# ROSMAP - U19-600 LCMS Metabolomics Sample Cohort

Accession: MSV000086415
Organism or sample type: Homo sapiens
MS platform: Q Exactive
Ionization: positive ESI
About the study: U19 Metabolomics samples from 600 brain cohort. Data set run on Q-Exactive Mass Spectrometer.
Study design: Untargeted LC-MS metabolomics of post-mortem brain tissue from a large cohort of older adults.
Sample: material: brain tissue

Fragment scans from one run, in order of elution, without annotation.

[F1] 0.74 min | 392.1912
57.071;13
70.066;4
71.086;12
104.136;2
149.023;100
150.027;15
151.028;3
164.905;2
167.034;9
167.070;6
168.038;2
250.837;3

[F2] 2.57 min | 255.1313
83.022;5
99.044;2
111.081;10
177.066;3
195.099;100
196.102;13

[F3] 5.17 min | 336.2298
50.990;33
51.063;58
54.021;39
67.027;42
68.879;50
80.948;65
109.003;52
133.923;45
181.083;100
214.077;50
330.124;51

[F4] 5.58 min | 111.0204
56.966;4
70.066;4
72.938;6
77.999;6
87.005;100
88.005;50
89.002;23
90.948;3
96.010;10
97.010;29
98.008;14

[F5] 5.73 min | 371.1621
50.050;5
56.945;4
57.032;4
70.077;4
74.097;8
90.977;40
91.058;6
91.889;10
107.086;5
152.997;5
312.968;5
371.162;100

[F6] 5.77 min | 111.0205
56.965;2
70.066;3
72.938;6
77.999;10
87.005;100
88.005;67
89.002;32
90.948;3
96.010;9
97.010;36
98.008;17

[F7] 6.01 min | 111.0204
70.066;3
72.938;3
77.999;8
79.000;2
87.005;100
88.005;77
89.002;35
90.948;3
96.010;8
97.010;41
98.008;17
106.015;2

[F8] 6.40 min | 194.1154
58.066;15
72.938;6
83.930;10
89.060;15
102.949;7
108.148;6
112.988;6
113.964;45
125.964;19
126.972;17
130.017;10
131.951;16
131.974;16
135.044;59
149.060;13
149.962;26
154.967;9
172.977;17
194.117;100

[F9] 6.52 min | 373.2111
90.977;11
91.888;5
99.058;3
101.058;3
108.026;3
117.099;3
119.113;4
136.969;4
140.040;4
188.927;3
246.034;3
373.211;100

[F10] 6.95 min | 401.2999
52.898;6
54.033;5
66.972;5
67.093;5
70.894;5
91.888;12
97.004;6
123.963;5
187.110;7
218.211;6
283.756;6
401.300;100

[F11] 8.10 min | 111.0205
68.050;13
69.045;40
70.066;73
74.982;12
88.005;100
89.002;60
94.065;18
97.010;95
98.008;35

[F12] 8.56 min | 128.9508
77.999;12
84.045;3
86.007;6
87.005;100
96.010;9
111.969;5
113.964;74
